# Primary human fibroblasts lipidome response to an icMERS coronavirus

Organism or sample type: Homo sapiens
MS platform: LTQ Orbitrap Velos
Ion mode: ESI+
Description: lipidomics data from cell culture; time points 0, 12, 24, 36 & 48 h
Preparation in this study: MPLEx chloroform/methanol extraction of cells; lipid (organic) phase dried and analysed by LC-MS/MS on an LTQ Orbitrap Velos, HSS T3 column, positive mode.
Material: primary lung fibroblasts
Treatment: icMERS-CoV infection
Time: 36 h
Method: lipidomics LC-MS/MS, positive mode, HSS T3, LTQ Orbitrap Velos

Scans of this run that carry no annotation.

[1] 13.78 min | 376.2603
≤ 10 %	334.1369; 330.3123; 319.2701; 318.2558; 317.1805; 316.3515; 302.3262; 293.2635; 288.0587; 230.2236; 209.0949; 125.1356
10–50 %	359.2098; 341.1537; 331.2937; 98.0793
> 50 %	358.2152

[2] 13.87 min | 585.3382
≤ 10 %	567.3101; 540.5172; 525.2502; 453.3251; 298.1133
10–50 %	538.3755
> 50 %	568.4612; 371.2278; 216.0359

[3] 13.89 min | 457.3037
≤ 10 %	448.7728; 440.3103; 398.7856; 397.3869; 394.4119; 383.3320; 372.3206; 337.3910; 322.3561; 319.2615; 288.2691; 207.1466
10–50 %	439.3057; 286.3590
> 50 %	399.4014

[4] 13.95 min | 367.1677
≤ 10 %	350.2069; 331.3056; 325.2252; 310.3419; 283.0628; 281.0059; 279.1793; 255.1202; 251.2131; 245.1500; 149.0176; 123.0335
10–50 %	340.0969; 311.1688; 307.1425; 293.2345
> 50 %	349.3240; 309.0555

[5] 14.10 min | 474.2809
≤ 10 %	439.1324; 438.3979; 418.3801; 411.3646; 403.8760; 397.4607; 390.2017; 389.0999; 351.2686; 341.3956; 339.1887; 288.2009
10–50 %	465.8828; 456.1589; 429.4663; 416.3329; 414.1881
> 50 %	457.2198

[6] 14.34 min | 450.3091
≤ 10 %	442.3175; 424.2589; 418.4494; 406.4379; 405.3146; 394.2524; 387.3990; 269.1560; 211.1714; 209.1689
10–50 %	433.4962; 432.2942; 391.2834; 390.1526; 386.7566; 376.3522; 365.2184
> 50 %	392.4080

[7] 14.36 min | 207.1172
≤ 10 %	203.0794; 199.0799; 133.0678; 118.9685; 115.0388; 109.1046; 94.9209; 83.0027
10–50 %	202.0700; 201.0858; 163.2102; 149.1418; 135.0804; 123.0731
> 50 %	189.1090; 129.0229; 91.0510

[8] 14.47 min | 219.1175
≤ 10 %	175.9631; 145.1031; 121.0002
10–50 %	201.1479; 191.1124; 178.1301; 173.1597; 163.1730; 159.0590; 149.1090; 135.0779
> 50 %	141.1063; 91.0401

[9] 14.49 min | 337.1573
≤ 10 %	295.2437; 263.2607; 213.1904; 209.0573; 207.1569; 205.1249; 191.1524; 177.1697; 167.1033; 153.1384; 151.1677; 135.1296; 109.0811
10–50 %	301.3238; 292.2676; 279.2137; 277.3022
> 50 %	319.3159

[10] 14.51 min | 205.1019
≤ 10 %	198.0513; 161.9114
10–50 %	201.0829; 164.0319; 161.0718; 159.1494; 133.0975; 121.1369; 95.0396
> 50 %	200.1285; 177.0410; 163.1899; 149.0809; 135.0597

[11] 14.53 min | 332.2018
≤ 10 %	300.1439; 287.2120; 260.2782; 209.1717; 206.9702; 185.1209; 169.1122; 164.0020
10–50 %	315.0975; 297.2880; 288.2736; 272.1550; 269.0888; 262.1850; 249.9014; 247.2264; 219.1234
> 50 %	314.2368

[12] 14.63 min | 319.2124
≤ 10 %	261.2097; 259.2040; 165.0515; 149.0857
10–50 %	301.2798; 207.0942; 179.1006; 137.0417
> 50 %	263.2073; 197.1631

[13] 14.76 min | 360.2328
10–50 %	325.2357; 315.3405; 303.0221; 302.2310; 301.2231; 297.1748; 290.1136; 281.3331; 273.3431; 258.3180; 254.1932; 251.2568; 238.1889; 211.2038; 165.0093
> 50 %	343.2215; 342.2592; 274.9335

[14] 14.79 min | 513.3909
≤ 10 %	438.3187; 164.9214; 142.1224; 123.1164
10–50 %	198.1855
> 50 %	513.3895; 116.1069

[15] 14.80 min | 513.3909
≤ 10 %	397.2872; 395.3991
10–50 %	504.7105; 501.8289; 495.6066; 486.5104; 467.6688; 457.2689; 455.3520; 454.3588; 453.3357; 430.9719; 428.1353; 427.3234; 316.1855; 198.2233
> 50 %	496.5565; 116.1139

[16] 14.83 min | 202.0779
≤ 10 %	142.1591
> 50 %	202.0779

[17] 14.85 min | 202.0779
≤ 10 %	198.1375; 192.9313; 161.0192; 160.0852; 143.0282; 86.1077
10–50 %	185.2290; 128.1020
> 50 %	184.1261; 142.1155

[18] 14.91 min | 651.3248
10–50 %	625.1522; 607.0413; 593.4183; 588.5286; 577.7540; 575.7532; 570.1604; 558.4299; 530.1938; 521.5323; 493.3618; 468.1764; 461.6773; 450.0042; 361.2581; 305.3411
> 50 %	633.3971; 337.2063

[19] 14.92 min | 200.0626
≤ 10 %	200.2373; 200.2017; 200.1613; 200.1345; 200.1258; 200.1008; 200.0307; 200.0228; 200.0145; 199.1119; 199.0546
> 50 %	200.0623

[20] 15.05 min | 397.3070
10–50 %	208.1310; 207.8304; 189.0593; 149.0608; 148.8298; 128.9537; 115.9417
> 50 %	337.2050; 135.0805

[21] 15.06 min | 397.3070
≤ 10 %	366.2003; 356.0689; 354.0482; 339.3173; 323.3280; 293.0575; 285.2180; 284.0884; 275.2472; 134.9912
10–50 %	380.3164; 361.3201; 351.3187; 337.2322; 335.3333; 271.1739; 207.0660
> 50 %	379.2952

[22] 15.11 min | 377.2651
≤ 10 %	342.3311; 335.2850; 333.3369; 321.2640; 301.0356; 297.1840; 293.0456; 289.3562; 279.1797; 259.1783; 255.1265; 227.2672; 205.1760
10–50 %	360.2757; 331.3159; 317.2660; 233.2142
> 50 %	359.2834

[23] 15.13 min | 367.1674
≤ 10 %	332.2689; 331.4008; 322.2911; 311.3465; 293.2153; 285.3348; 211.1437; 191.1078; 123.0553
10–50 %	350.2914; 340.1226; 335.2651; 321.3934; 176.1409
> 50 %	349.3252; 309.0959

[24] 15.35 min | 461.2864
10–50 %	415.8333; 309.1481; 304.3382; 272.0168
> 50 %	348.2876; 140.1432; 128.9540

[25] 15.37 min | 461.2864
10–50 %	427.3579; 405.3473; 403.4415; 401.3299; 379.2642; 376.3715; 374.3165; 361.0324; 349.3767; 345.2243; 321.3750; 289.2365; 267.1819; 207.0720; 85.0352
> 50 %	444.2872; 443.3611; 348.2962

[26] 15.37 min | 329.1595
≤ 10 %	297.2168; 269.1891; 248.2147; 227.1363; 208.7649; 177.9672; 149.0600; 138.9574; 129.0182; 110.9664; 104.0707
10–50 %	245.1163; 226.8862; 209.0969; 187.1119; 174.9912
> 50 %	268.2634; 98.9840

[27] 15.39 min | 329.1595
≤ 10 %	259.2678; 245.2007; 209.1400; 187.1589; 185.0937
10–50 %	311.2327; 269.2005; 268.3298; 252.9765; 251.0299; 217.0722; 213.0106
> 50 %	273.0564

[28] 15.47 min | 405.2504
≤ 10 %	321.1924
10–50 %	291.1946
> 50 %	375.2518; 303.1817

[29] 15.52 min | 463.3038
≤ 10 %	403.3731; 376.3938
10–50 %	446.2888; 445.4396
> 50 %	455.0575; 405.3057

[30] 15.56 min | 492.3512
≤ 10 %	447.3683; 432.3844; 429.2600
10–50 %	483.9958; 474.4145
> 50 %	475.3506; 405.2568

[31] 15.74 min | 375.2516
≤ 10 %	318.1812; 274.1679
> 50 %	375.2516; 291.1944

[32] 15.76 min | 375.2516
≤ 10 %	358.3903; 333.3206; 331.2501; 301.2041; 275.0414; 256.3029; 255.2806
10–50 %	357.3557; 318.2184; 317.2032; 292.2637; 259.2169
> 50 %	291.2303; 274.1375

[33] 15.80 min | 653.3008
≤ 10 %	596.2285; 579.2279; 551.2322; 523.1607; 165.0913
10–50 %	541.1752
> 50 %	653.3002; 597.2379

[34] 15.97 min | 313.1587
10–50 %	257.1434; 235.1461; 91.0863
> 50 %	295.1833; 217.1071

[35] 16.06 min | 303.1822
≤ 10 %	286.2439; 215.2122; 201.0821; 173.0616
10–50 %	259.2353; 257.2400; 247.2034; 245.2251; 243.1148; 233.1492; 217.2252; 205.1879; 163.0115; 158.9953; 149.0778; 135.0672; 107.0633
> 50 %	285.1864

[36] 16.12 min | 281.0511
≤ 10 %	281.0508; 221.2285; 151.1392; 137.0603; 123.0809
10–50 %	245.1765; 235.2342; 223.2213
> 50 %	263.1858

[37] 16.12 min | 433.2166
≤ 10 %	128.9534
10–50 %	210.9505; 208.9540; 105.0336
> 50 %	193.1014; 98.9840

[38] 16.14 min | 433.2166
≤ 10 %	375.1190; 321.8817; 313.3354; 311.2143; 292.9730; 275.0978; 263.0979; 210.8913; 209.0172; 155.1189
10–50 %	424.7731; 416.3740; 373.2699; 323.0253; 321.0069; 309.2493; 105.1072
> 50 %	415.2296

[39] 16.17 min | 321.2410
≤ 10 %	313.7719; 303.2670; 303.2291; 293.1525; 269.2936; 265.9147; 187.9638; 151.1483; 137.1338; 137.0962; 123.1169; 121.1019; 109.1011; 108.9669; 104.1434; 100.9836; 95.0849
> 50 %	321.2398

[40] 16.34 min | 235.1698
≤ 10 %	147.0353
10–50 %	218.1759; 207.0280; 189.1667; 177.1600; 175.1068; 165.1885; 161.1578; 149.0602; 137.0983; 135.1717; 113.1004; 109.0902; 97.0573; 95.0953
> 50 %	217.1454; 193.0694; 179.1528

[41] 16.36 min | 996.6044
≤ 10 %	875.0435; 477.4243; 353.2848
10–50 %	875.7108; 329.2497
> 50 %	979.6281

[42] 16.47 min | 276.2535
10–50 %	242.0844; 220.1467; 206.1273; 201.1087; 191.1069; 178.0932; 108.0075; 92.0946; 90.0168
> 50 %	192.1102

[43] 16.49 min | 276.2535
≤ 10 %	247.0284; 233.2679; 217.1910; 205.1607; 192.1645; 97.0777
10–50 %	259.2097; 231.9391; 220.1941; 216.2278; 213.1536; 193.1159; 181.1489; 172.1420; 162.1903; 147.1709
> 50 %	258.2664; 115.0623

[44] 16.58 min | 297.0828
≤ 10 %	205.1804; 181.0839; 179.1026; 165.1987; 136.9948; 123.1222; 119.0352; 108.9599; 95.1204
10–50 %	261.2918; 219.1674; 193.1734; 151.1311
> 50 %	281.0824; 279.2367

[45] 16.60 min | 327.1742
≤ 10 %	295.1859; 281.3456; 267.3088; 249.1974; 231.2440; 225.2693; 223.1398; 221.0660; 214.1903; 209.1727; 205.1376; 175.0603; 151.1339
10–50 %	309.2288; 250.9621
> 50 %	207.0908; 169.0847

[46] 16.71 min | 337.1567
≤ 10 %	265.2403; 263.2675; 249.3063; 235.2475; 203.0950; 193.2074; 163.1169; 151.1766; 147.1023; 109.0360; 85.0137
10–50 %	320.3262; 301.2492; 295.3630; 281.2726; 209.2091; 123.0485
> 50 %	319.2383

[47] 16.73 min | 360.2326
10–50 %	342.3853; 311.2614; 302.3770; 297.2652; 284.8426; 275.0823; 268.3092; 242.1831; 231.1056; 219.1469; 218.1921; 212.2507; 200.1647; 197.0488; 190.2208
> 50 %	343.2385; 325.3249; 315.1360

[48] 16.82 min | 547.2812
≤ 10 %	535.8651; 501.5195; 489.4355; 462.3782; 417.3163
10–50 %	529.4045; 486.3709; 461.4879; 435.4584; 349.3779
> 50 %	530.4327

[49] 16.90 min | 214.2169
≤ 10 %	154.1411; 144.1623; 95.0881; 71.0913
10–50 %	156.9025; 152.1703; 114.0896; 72.0937
> 50 %	197.2086; 196.1589; 158.1176

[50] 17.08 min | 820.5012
≤ 10 %	477.3143; 329.3630
10–50 %	802.9886; 699.4847
> 50 %	803.6304

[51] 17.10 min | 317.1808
≤ 10 %	300.1151; 196.0868; 193.1094; 123.0448; 120.9423
10–50 %	299.1716; 195.0862; 194.0820; 118.9921
> 50 %	117.9984; 116.9492

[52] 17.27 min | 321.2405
≤ 10 %	304.0055; 289.2611; 285.1945; 251.1386; 237.2437; 235.1705; 223.1289; 219.1383; 209.0970; 205.1312; 123.0498
10–50 %	275.3173; 265.2454; 263.2127; 261.0748; 195.0600; 149.0418
> 50 %	303.1729

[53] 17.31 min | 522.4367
≤ 10 %	433.4321; 361.3249
10–50 %	289.1993; 144.9836
> 50 %	505.3758

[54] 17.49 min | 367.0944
≤ 10 %	350.2694; 348.7095; 331.3924; 323.2885; 321.3364; 311.1840; 293.2540; 245.1935; 209.1015; 160.0695; 151.1819; 123.1073; 109.1340
10–50 %	340.1906; 307.3268
> 50 %	349.3328; 309.0807

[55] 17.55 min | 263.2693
≤ 10 %	246.2192; 205.2287; 193.1075; 177.1759; 146.1620; 137.1082
10–50 %	163.1768
> 50 %	245.1789; 132.0629

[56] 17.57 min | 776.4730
≤ 10 %	758.6179
10–50 %	655.4645; 591.6753
> 50 %	759.5301

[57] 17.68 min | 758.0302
10–50 %	741.5024; 740.4146; 728.7964; 720.1111; 712.6969; 693.3495; 656.3182; 640.0822; 602.2481; 572.5627; 498.5908; 341.0730
> 50 %	698.6409; 503.2183; 429.1630; 299.0327; 281.0541; 183.9540

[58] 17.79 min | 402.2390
≤ 10 %	347.3002; 205.2541; 195.1182; 157.0556; 125.1014; 123.0036; 111.0759
10–50 %	393.3337; 366.2820; 358.2092; 357.2722; 342.1727; 339.2487; 268.2551
> 50 %	385.3087; 384.3940; 318.2846; 283.2704

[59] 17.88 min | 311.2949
≤ 10 %	252.2288; 233.2773; 159.2032; 152.1819; 136.1402; 135.1572
10–50 %	295.3066; 294.3215; 234.2232; 141.1303; 83.0841
> 50 %	284.3262; 214.1821; 154.0685

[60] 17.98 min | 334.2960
≤ 10 %	307.3513; 292.2440; 274.2282; 247.2390; 191.1937; 157.1332; 135.1602; 83.0066
10–50 %	317.3479; 316.3080; 289.3141; 278.2816; 276.2259; 176.0476; 153.0338; 113.0219; 97.1208
> 50 %	131.0066
